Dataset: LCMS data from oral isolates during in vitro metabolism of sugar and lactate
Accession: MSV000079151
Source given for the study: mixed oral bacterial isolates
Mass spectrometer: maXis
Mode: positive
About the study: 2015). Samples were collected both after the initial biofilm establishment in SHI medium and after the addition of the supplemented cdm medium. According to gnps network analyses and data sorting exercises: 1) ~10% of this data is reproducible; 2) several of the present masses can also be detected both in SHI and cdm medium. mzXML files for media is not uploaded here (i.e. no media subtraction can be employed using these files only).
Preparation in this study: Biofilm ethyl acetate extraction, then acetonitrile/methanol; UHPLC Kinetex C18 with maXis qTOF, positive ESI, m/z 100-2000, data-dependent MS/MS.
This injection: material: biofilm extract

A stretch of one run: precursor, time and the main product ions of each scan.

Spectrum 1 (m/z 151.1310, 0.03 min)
# Ion m/z	rel_int
96.9693	73
103.0549	45
104.8894	47
108.0848	76
120.0817	128
132.0047	63
134.0966	304
135.1043	999
136.1060	205
151.1306	143

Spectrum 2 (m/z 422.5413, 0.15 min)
# Ion m/z	rel_int
98.9769	530
121.1007	439
131.0008	757
176.1529	447
200.9813	500
293.1294	439
303.9399	439
304.9852	477
377.0188	999
377.1653	447

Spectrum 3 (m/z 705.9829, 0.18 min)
# Ion m/z	rel_int
379.9609	151
393.3203	124
414.2620	126
416.2329	124
495.8795	116
532.0406	137
615.0067	126
618.4614	124
644.0092	999
705.9752	290

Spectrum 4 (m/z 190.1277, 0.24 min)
# Ion m/z	rel_int
105.9627	570
106.9683	105
107.9589	149
116.9645	75
149.1185	114
149.9520	999
151.9494	102
153.0101	70
167.9640	184
168.0288	73

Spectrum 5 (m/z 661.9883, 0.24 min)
# Ion m/z	rel_int
323.0291	44
659.9837	999
661.9839	102

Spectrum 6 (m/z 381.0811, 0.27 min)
# Ion m/z	rel_int
214.9890	88
220.9192	99
228.9762	194
229.0094	91
231.0106	101
290.9867	114
354.8563	91
360.9934	105
362.0378	111
381.0764	999

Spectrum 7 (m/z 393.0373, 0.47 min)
# Ion m/z	rel_int
138.9701	423
156.9788	999
174.9903	872
193.0009	206
213.0712	183
256.9848	193
275.0060	876
276.0092	389
293.0163	434
321.1250	166

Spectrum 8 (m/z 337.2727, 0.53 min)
# Ion m/z	rel_int
137.0469	145
147.1154	140
155.0056	142
155.0797	156
165.0495	140
185.0924	242
263.0489	185
290.0774	151
313.2073	149
337.2700	999

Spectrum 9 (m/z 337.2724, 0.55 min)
# Ion m/z	rel_int
136.0817	117
140.0759	130
141.0220	138
155.0793	151
185.0910	311
229.0310	270
255.0044	140
269.0607	125
273.0146	263
337.2699	999

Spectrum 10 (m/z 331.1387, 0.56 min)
# Ion m/z	rel_int
131.0013	105
155.0800	94
174.9899	196
177.0062	474
177.0626	999
195.0722	100
211.0366	123
229.0483	187
231.0649	121
319.0800	141

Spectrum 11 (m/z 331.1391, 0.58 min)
# Ion m/z	rel_int
128.9838	126
131.0018	400
177.0038	444
177.0623	999
178.8734	132
180.0651	128
195.0750	230
211.0382	204
257.0444	268
283.0580	138

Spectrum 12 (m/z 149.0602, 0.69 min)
# Ion m/z	rel_int
103.0560	95
105.0381	91
115.9615	115
118.9161	89
120.0797	148
131.0540	99
132.0022	142
134.0948	485
135.1039	999
149.0611	261

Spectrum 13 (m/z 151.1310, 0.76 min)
# Ion m/z	rel_int
106.0625	139
107.0691	71
109.9883	88
120.0803	233
132.0012	81
134.0966	426
134.1801	73
135.1039	999
136.1077	145
151.1314	370

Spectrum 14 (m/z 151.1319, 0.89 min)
# Ion m/z	rel_int
106.0709	70
120.0799	116
122.0984	83
128.9844	70
132.0029	138
134.0969	308
135.1026	999
136.1062	117
139.0931	69
151.1284	390

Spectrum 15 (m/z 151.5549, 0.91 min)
# Ion m/z	rel_int
89.9649	72
110.0238	79
111.0100	75
116.9257	80
117.0700	95
131.9979	113
134.0953	373
134.9396	91
135.1047	999
136.1076	212

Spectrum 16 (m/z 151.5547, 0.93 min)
# Ion m/z	rel_int
107.0657	91
107.9730	62
108.0909	76
120.0786	73
132.0034	63
134.0964	568
134.9442	65
135.1037	999
136.1045	169
140.0523	76

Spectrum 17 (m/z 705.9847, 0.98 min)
# Ion m/z	rel_int
260.0236	181
333.9542	145
441.4944	179
582.0114	153
585.9624	148
622.0352	250
644.0133	999
645.0124	513
646.0153	217
705.9786	219

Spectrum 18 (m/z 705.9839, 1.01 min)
# Ion m/z	rel_int
164.9166	144
174.0986	146
286.9371	130
538.0017	135
602.0292	188
644.0115	999
645.0182	388
660.1560	174
690.0161	130
705.9822	286

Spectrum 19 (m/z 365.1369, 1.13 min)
# Ion m/z	rel_int
73.0771	119
123.9534	116
192.9768	166
193.9959	117
195.1139	166
268.0856	121
271.0034	147
280.9979	127
305.8651	136
365.1328	999

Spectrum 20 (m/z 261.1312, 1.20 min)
# Ion m/z	rel_int
141.0623	82
143.0571	82
149.0116	80
167.0217	105
167.0814	85
190.9554	96
192.9998	153
195.0741	173
215.0848	89
261.1296	999

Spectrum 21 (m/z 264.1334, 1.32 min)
# Ion m/z	rel_int
122.0398	123
131.0021	261
145.0252	130
168.0494	125
171.1131	160
172.1138	119
212.1208	125
216.0784	134
237.1120	193
264.1305	999

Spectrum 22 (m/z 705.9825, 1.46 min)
# Ion m/z	rel_int
245.9919	154
328.1064	159
342.2683	137
355.0361	150
432.9678	145
522.1076	148
622.0187	321
644.0047	999
645.0081	191
705.9816	245

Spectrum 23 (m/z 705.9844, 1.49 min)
# Ion m/z	rel_int
286.1320	134
365.9371	134
397.6620	134
453.9123	134
562.0093	207
569.9540	139
583.0323	132
602.0127	139
644.0073	999
645.0654	164

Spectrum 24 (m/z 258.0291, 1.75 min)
# Ion m/z	rel_int
107.0479	999
119.0476	339
136.0741	848
137.0726	200
143.9750	197
154.0697	605
155.0809	736
187.1654	224
233.1262	388
248.0470	227

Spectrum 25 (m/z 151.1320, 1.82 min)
# Ion m/z	rel_int
110.0118	150
111.0114	130
112.9912	144
114.9479	130
131.0040	128
132.0049	277
134.0970	377
135.1029	999
136.1065	128
151.1293	259

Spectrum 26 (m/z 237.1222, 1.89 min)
# Ion m/z	rel_int
133.9935	171
140.1514	181
177.1079	129
197.1270	999
198.1252	162
204.0695	166
206.1149	127
214.9886	141
219.1074	392
234.1075	270

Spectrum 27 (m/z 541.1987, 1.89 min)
# Ion m/z	rel_int
197.1288	61
283.1049	999
284.1046	120
299.0689	124
317.0800	194
335.0900	165
345.0742	181
346.1592	105
346.6640	47
363.0838	252

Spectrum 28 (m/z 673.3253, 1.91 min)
# Ion m/z	rel_int
280.0977	276
281.0794	540
299.0903	999
300.0952	167
317.1008	644
410.1575	164
477.1992	928
478.2038	199
495.2117	729
496.2146	206

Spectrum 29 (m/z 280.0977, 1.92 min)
# Ion m/z	rel_int
107.0488	261
165.0190	145
207.0559	152
219.1055	240
235.0715	208
250.1106	152
261.1245	210
265.2162	150
270.1393	173
280.0956	999

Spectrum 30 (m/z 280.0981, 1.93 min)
# Ion m/z	rel_int
107.0453	108
154.0755	120
212.0543	83
219.1039	100
220.1196	146
233.1268	101
235.0817	93
261.1251	90
262.1231	139
280.0969	999

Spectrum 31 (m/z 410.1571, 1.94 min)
# Ion m/z	rel_int
107.0496	71
125.0750	67
165.0446	63
261.1179	79
280.0958	999
299.0802	107
317.0821	96
318.0906	61
335.0913	96
371.1051	95

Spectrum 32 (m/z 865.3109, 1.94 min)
# Ion m/z	rel_int
299.0687	216
317.0786	329
335.0887	372
345.0731	666
346.0790	166
363.0841	509
364.0941	160
559.1874	268
605.1895	999
606.1921	290

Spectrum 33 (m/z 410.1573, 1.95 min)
# Ion m/z	rel_int
136.0743	137
211.0371	85
261.1211	216
262.1284	75
280.0950	999
281.0977	132
299.0694	216
300.0701	70
317.0781	171
335.0883	118

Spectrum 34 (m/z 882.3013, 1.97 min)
# Ion m/z	rel_int
317.0760	375
333.0530	400
335.0928	297
361.0472	999
362.0601	701
380.0736	748
575.1553	300
621.1633	272
622.1779	639
623.1836	279

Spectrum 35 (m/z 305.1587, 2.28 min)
# Ion m/z	rel_int
140.9229	80
160.0261	79
201.0096	77
211.9500	77
227.0741	95
283.1807	88
285.0895	77
285.2811	84
296.1938	76
305.1558	999

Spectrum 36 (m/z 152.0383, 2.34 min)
# Ion m/z	rel_int
104.0086	99
121.0263	102
121.0876	111
122.0927	107
128.9913	102
134.0950	341
135.1032	477
135.1385	116
136.1056	356
150.1278	999

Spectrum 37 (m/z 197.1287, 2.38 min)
# Ion m/z	rel_int
112.0833	171
122.9893	171
126.9493	151
128.0189	153
131.0085	148
137.0390	177
146.0480	153
152.0319	182
161.0350	252
197.1271	999

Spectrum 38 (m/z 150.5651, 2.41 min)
# Ion m/z	rel_int
91.0499	73
105.0565	78
110.0071	158
118.0194	74
120.0785	218
132.0027	144
134.0970	293
135.1030	999
136.1058	114
149.0626	78

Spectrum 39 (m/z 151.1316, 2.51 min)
# Ion m/z	rel_int
106.0637	111
110.0092	100
128.0234	96
132.0786	100
134.0211	125
134.0952	467
135.1026	999
136.1077	314
144.0514	91
151.1313	155

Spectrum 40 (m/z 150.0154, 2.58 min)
# Ion m/z	rel_int
70.0085	90
104.0086	70
120.0791	76
124.0133	75
132.0002	162
134.0947	233
135.1043	999
136.1101	128
138.0436	82
150.0117	130

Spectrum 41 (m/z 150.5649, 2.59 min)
# Ion m/z	rel_int
94.0635	83
106.0605	93
115.0525	98
120.0810	166
123.0290	104
132.0051	167
134.0962	475
135.1037	999
136.1151	104
149.0529	86

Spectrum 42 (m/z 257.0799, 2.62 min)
# Ion m/z	rel_int
181.0654	105
181.0959	999
214.0790	114
214.2421	116
229.0999	141
233.0721	103
237.0553	157
248.0721	125
249.0856	128
255.1241	106

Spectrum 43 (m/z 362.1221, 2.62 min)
# Ion m/z	rel_int
125.0697	186
181.0955	972
182.0970	159
237.0549	272
248.0704	286
255.0658	227
257.0772	999
273.0687	129
285.0553	256
303.0690	221

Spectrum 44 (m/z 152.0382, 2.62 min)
# Ion m/z	rel_int
120.0800	150
121.0799	78
122.9893	78
132.0033	167
134.0924	192
135.1024	368
136.1063	243
137.0446	89
150.0118	74
150.1260	999

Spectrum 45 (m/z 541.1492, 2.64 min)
# Ion m/z	rel_int
255.0677	195
267.0477	475
273.0830	218
285.0557	768
303.0671	874
304.0733	180
313.0510	425
331.0637	452
495.1388	999
496.1436	273

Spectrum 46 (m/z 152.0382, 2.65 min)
# Ion m/z	rel_int
100.9884	86
109.0594	87
127.0031	91
134.0951	206
134.9419	86
135.1046	574
136.1041	183
137.0441	77
150.0119	74
150.1264	999

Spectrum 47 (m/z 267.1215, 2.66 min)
# Ion m/z	rel_int
111.1162	532
112.9911	851
177.0008	614
179.0801	589
181.0971	680
209.0793	999
224.0776	598
237.0517	671
251.0840	573
257.0767	975

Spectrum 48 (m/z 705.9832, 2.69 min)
# Ion m/z	rel_int
395.0191	112
403.9410	116
418.4322	122
489.5577	112
524.0601	109
562.0231	112
622.0229	142
644.0086	999
645.0136	149
705.9811	118

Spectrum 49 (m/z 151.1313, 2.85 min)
# Ion m/z	rel_int
93.0701	83
112.0138	76
122.9871	78
132.0003	78
134.0953	589
135.1038	999
136.1066	152
137.0795	78
146.9972	85
151.1293	387

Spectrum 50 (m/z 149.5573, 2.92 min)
# Ion m/z	rel_int
110.9799	113
120.0808	168
123.9690	106
132.0027	166
133.0896	106
134.0970	362
135.1030	999
136.1045	241
138.0459	177
147.0623	113

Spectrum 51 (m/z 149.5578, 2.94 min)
# Ion m/z	rel_int
96.0776	135
104.0097	154
117.0786	213
120.0799	239
123.0687	169
132.0081	138
132.0813	169
134.0979	656
135.1045	999
136.1084	390

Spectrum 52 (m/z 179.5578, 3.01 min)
# Ion m/z	rel_int
94.9224	165
108.0578	167
117.0247	182
132.0058	255
137.0469	165
137.0632	165
168.0472	999
169.0486	192
170.0392	196
177.0556	487

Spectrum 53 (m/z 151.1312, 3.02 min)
# Ion m/z	rel_int
94.0653	76
105.0687	80
117.0613	89
118.0599	85
122.0970	81
132.0047	90
134.0945	224
135.1027	999
136.1041	221
151.1306	372

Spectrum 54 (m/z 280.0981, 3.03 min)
# Ion m/z	rel_int
144.0108	164
159.0456	166
188.1168	243
201.0151	171
212.0744	183
223.0939	190
237.1016	287
265.0954	414
267.1154	200
280.0961	999

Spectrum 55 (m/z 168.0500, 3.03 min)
# Ion m/z	rel_int
108.0475	546
109.0656	609
115.0532	921
130.9652	570
134.9997	492
139.1165	663
142.0668	835
146.0528	500
149.0334	515
168.0481	999

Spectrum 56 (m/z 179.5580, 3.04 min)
# Ion m/z	rel_int
115.0524	171
116.0484	171
124.0354	174
132.0801	263
133.0336	171
135.0714	176
151.0445	222
160.0754	330
168.0477	999
177.0514	449

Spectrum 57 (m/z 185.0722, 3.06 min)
# Ion m/z	rel_int
101.9547	375
130.0376	396
138.9640	370
143.0571	401
152.0635	999
164.0732	365
165.1350	467
167.0577	350
173.0787	553
185.0694	497

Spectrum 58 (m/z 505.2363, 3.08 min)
# Ion m/z	rel_int
249.0906	116
267.1021	153
285.1123	238
295.1006	312
297.0576	96
303.1204	210
313.1074	999
314.1090	119
331.1160	489
505.2328	435

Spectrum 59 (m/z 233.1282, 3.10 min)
# Ion m/z	rel_int
97.0143	729
113.9642	967
120.0757	872
142.0235	793
166.9959	841
179.0011	999
191.0763	809
194.1199	920
216.9303	920
225.0899	936

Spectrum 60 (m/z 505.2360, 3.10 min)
# Ion m/z	rel_int
177.0213	180
249.0899	253
267.1046	238
285.1107	369
295.1001	333
297.0631	471
303.1217	434
313.1041	831
331.1176	999
505.2301	225

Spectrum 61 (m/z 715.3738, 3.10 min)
# Ion m/z	rel_int
295.0954	744
296.0993	142
297.0618	234
313.1050	999
314.1086	156
331.1179	752
505.2314	718
506.2352	256
523.2419	696
524.2440	214

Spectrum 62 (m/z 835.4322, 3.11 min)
# Ion m/z	rel_int
177.0218	111
241.0389	85
369.1468	135
387.1566	435
388.1631	91
415.1515	675
416.1573	175
433.1625	570
625.2891	999
626.2900	254

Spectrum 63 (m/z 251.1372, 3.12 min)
# Ion m/z	rel_int
159.0107	667
161.0169	115
177.0216	999
187.0074	119
195.0297	835
205.0162	125
211.1435	367
223.0260	261
234.0482	122
241.0359	393

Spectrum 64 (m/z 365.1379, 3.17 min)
# Ion m/z	rel_int
130.0648	175
157.0466	172
215.2073	162
235.1207	162
259.0361	187
299.0778	167
303.1078	157
304.7489	167
320.1346	175
365.1353	999

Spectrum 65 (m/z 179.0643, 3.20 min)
# Ion m/z	rel_int
126.0628	140
132.0035	170
136.0209	356
137.0218	125
141.9571	124
154.0137	125
155.0775	150
163.0269	195
164.0393	383
179.0632	999

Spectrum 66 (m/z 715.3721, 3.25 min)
# Ion m/z	rel_int
295.0932	277
296.1071	283
313.1035	999
316.0634	177
331.1178	718
500.0542	166
505.2295	649
511.1745	208
523.2414	595
524.2484	180

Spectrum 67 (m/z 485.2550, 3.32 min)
# Ion m/z	rel_int
162.0293	81
180.0387	86
211.1434	148
274.1071	83
293.1244	117
352.1606	79
372.1705	76
465.2411	163
483.2533	556
485.2490	999

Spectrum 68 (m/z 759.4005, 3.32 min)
# Ion m/z	rel_int
249.0916	335
267.0990	450
285.1114	332
303.1220	316
311.1275	365
357.1338	442
375.1410	518
549.2560	999
550.2579	390
567.2679	637

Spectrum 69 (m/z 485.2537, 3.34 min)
# Ion m/z	rel_int
162.0319	153
193.1287	134
211.1396	202
255.1068	155
273.1151	145
276.1391	198
293.1277	161
465.2428	126
483.2546	696
485.2498	999

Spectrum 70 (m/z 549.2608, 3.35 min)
# Ion m/z	rel_int
249.0905	451
267.1009	436
303.1256	715
313.1075	857
331.1154	999
337.2682	792
338.1931	418
357.1334	449
506.2315	458
523.2399	755

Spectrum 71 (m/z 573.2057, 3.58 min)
# Ion m/z	rel_int
283.0741	500
301.0835	558
302.0848	132
319.0941	504
320.1006	106
329.0779	999
347.0901	424
348.0935	184
452.5474	144
527.1946	105

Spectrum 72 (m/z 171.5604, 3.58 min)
# Ion m/z	rel_int
120.0786	185
131.9995	247
132.0355	199
139.0438	165
142.0427	187
150.0137	218
150.0434	177
151.0437	280
160.0510	862
169.0569	999

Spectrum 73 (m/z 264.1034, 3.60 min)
# Ion m/z	rel_int
120.0779	448
121.0766	441
129.0703	402
146.9947	402
172.0225	402
175.0479	402
206.9899	422
217.0685	590
221.0396	422
264.1069	999

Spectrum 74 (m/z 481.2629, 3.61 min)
# Ion m/z	rel_int
181.0948	85
181.1376	86
192.0266	88
193.9952	88
222.0992	92
265.9003	96
295.1910	92
367.9729	92
417.1917	85
481.2601	999

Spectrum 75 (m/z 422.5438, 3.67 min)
# Ion m/z	rel_int
131.0000	999
149.0163	592
169.0519	592
187.1028	601
226.9780	601
285.9873	640
332.1201	805
355.0174	592
377.0061	611
377.2309	659

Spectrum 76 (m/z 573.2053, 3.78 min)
# Ion m/z	rel_int
283.0742	759
284.0786	122
301.0840	754
302.0861	156
319.0960	639
327.2292	128
329.0799	999
330.0824	210
347.0883	382
527.1937	207

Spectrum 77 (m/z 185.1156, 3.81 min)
# Ion m/z	rel_int
126.0226	198
138.0574	497
151.0461	287
159.9661	221
160.0508	999
161.0674	178
165.0879	169
169.0535	452
171.0497	201
185.1142	516

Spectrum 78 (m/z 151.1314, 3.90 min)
# Ion m/z	rel_int
118.0237	102
121.0876	92
122.0948	97
130.9652	89
132.0028	115
134.0951	450
135.1030	999
136.1084	146
148.1124	92
151.1295	332

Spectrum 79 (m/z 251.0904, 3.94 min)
# Ion m/z	rel_int
105.0667	137
116.0515	149
130.9994	117
153.0716	127
163.9393	129
176.9383	155
203.0405	127
226.1572	117
249.1071	249
251.0887	999

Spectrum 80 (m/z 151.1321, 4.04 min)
# Ion m/z	rel_int
107.0711	61
110.0071	57
120.0822	157
132.0104	54
134.0952	187
134.9419	53
135.1040	999
136.1061	182
137.1122	49
151.1298	231

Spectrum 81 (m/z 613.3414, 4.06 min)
# Ion m/z	rel_int
193.9964	101
274.0193	104
282.9998	90
298.0599	96
351.1862	120
466.2531	114
479.0818	93
486.1075	95
520.9625	93
613.3384	999

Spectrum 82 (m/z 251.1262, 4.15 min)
# Ion m/z	rel_int
120.0440	143
134.9928	82
153.0151	92
163.1043	127
182.0012	86
189.1337	165
203.0633	84
240.0879	91
249.1128	113
251.1242	999

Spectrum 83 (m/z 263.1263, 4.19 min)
# Ion m/z	rel_int
120.0823	225
206.0819	999
207.0902	313
208.0993	225
219.0916	496
236.0867	218
244.1445	240
247.0873	433
261.1369	240
263.1232	294

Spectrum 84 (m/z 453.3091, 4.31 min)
# Ion m/z	rel_int
154.1597	822
195.1489	726
209.0741	291
211.1767	368
215.1381	999
240.1804	298
244.0700	280
340.2267	560
341.2310	339
406.2159	335

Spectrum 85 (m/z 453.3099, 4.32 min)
# Ion m/z	rel_int
154.1586	380
195.1483	330
211.1789	356
215.1374	999
216.1367	240
239.1746	330
327.1302	144
340.2164	276
341.2291	160
411.1949	134

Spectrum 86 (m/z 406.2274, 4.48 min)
# Ion m/z	rel_int
98.9766	330
135.0021	362
202.9500	330
204.1363	999
212.1037	384
261.1653	340
273.0157	351
293.1447	616
395.7201	330
404.2047	340

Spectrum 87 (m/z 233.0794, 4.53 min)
# Ion m/z	rel_int
97.0654	121
120.0780	121
136.0354	151
160.0010	123
174.9613	143
215.1273	234
216.1341	123
218.0695	137
231.0925	121
233.0782	999

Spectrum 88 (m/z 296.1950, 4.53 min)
# Ion m/z	rel_int
119.0878	139
125.0929	152
140.1185	141
195.0447	150
214.9154	139
236.1608	999
237.1628	195
250.9519	170
252.0913	150
265.2531	145

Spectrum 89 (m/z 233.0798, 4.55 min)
# Ion m/z	rel_int
91.0537	90
102.9883	73
141.0269	74
157.0831	90
160.0488	80
161.0449	77
203.0663	82
229.1181	98
231.1409	91
233.0764	999

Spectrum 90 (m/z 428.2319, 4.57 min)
# Ion m/z	rel_int
160.9918	133
284.1160	127
289.9388	148
320.1313	144
341.0143	131
345.0356	142
374.9464	127
418.0869	133
425.2164	188
428.2282	999

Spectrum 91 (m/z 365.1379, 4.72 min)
# Ion m/z	rel_int
136.0725	128
165.0471	132
172.0905	145
199.1011	143
218.1105	156
237.8636	130
255.0002	141
334.3983	132
341.2214	214
365.1351	999

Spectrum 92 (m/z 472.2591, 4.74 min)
# Ion m/z	rel_int
131.0017	124
144.0778	116
229.1572	120
278.1497	120
315.6603	147
319.2025	118
352.2445	124
426.1870	143
461.2741	145
472.2566	999

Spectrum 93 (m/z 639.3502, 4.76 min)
# Ion m/z	rel_int
132.0811	366
182.9610	279
201.1400	305
280.1181	279
389.0499	270
398.0712	310
415.4743	284
451.0720	292
472.9900	345
639.3448	999

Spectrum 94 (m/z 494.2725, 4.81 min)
# Ion m/z	rel_int
227.0141	132
232.1282	118
306.0150	126
313.1743	152
341.1318	120
369.0085	122
478.1808	120
484.2841	134
491.7846	225
494.2699	999

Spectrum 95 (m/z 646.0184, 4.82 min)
# Ion m/z	rel_int
644.0087	999
646.0140	113

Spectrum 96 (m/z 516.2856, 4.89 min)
# Ion m/z	rel_int
150.1338	160
232.1343	150
257.9485	153
261.1591	192
262.8685	143
279.0499	148
389.1716	148
514.3035	221
514.7177	148
516.2825	999

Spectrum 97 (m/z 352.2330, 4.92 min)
# Ion m/z	rel_int
190.9060	83
223.1090	96
245.0472	91
249.1879	157
292.1965	347
293.1971	85
304.1136	99
306.0169	163
331.0766	112
352.2292	999

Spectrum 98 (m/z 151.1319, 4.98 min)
# Ion m/z	rel_int
106.0644	63
110.0072	63
120.0802	218
122.0963	120
128.0167	62
132.0041	157
134.0954	295
135.1035	999
136.1062	254
151.1305	306

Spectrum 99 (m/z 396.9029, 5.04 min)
# Ion m/z	rel_int
189.9503	248
245.1002	161
247.9238	999
248.9267	248
249.9228	758
250.9217	159
257.9171	497
258.9274	204
259.9211	519
368.0038	172

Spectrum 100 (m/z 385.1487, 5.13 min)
# Ion m/z	rel_int
207.1133	125
213.0736	200
220.9324	134
222.0994	146
239.0899	125
268.0988	125
281.0966	181
336.0927	169
345.1021	127
385.1459	999
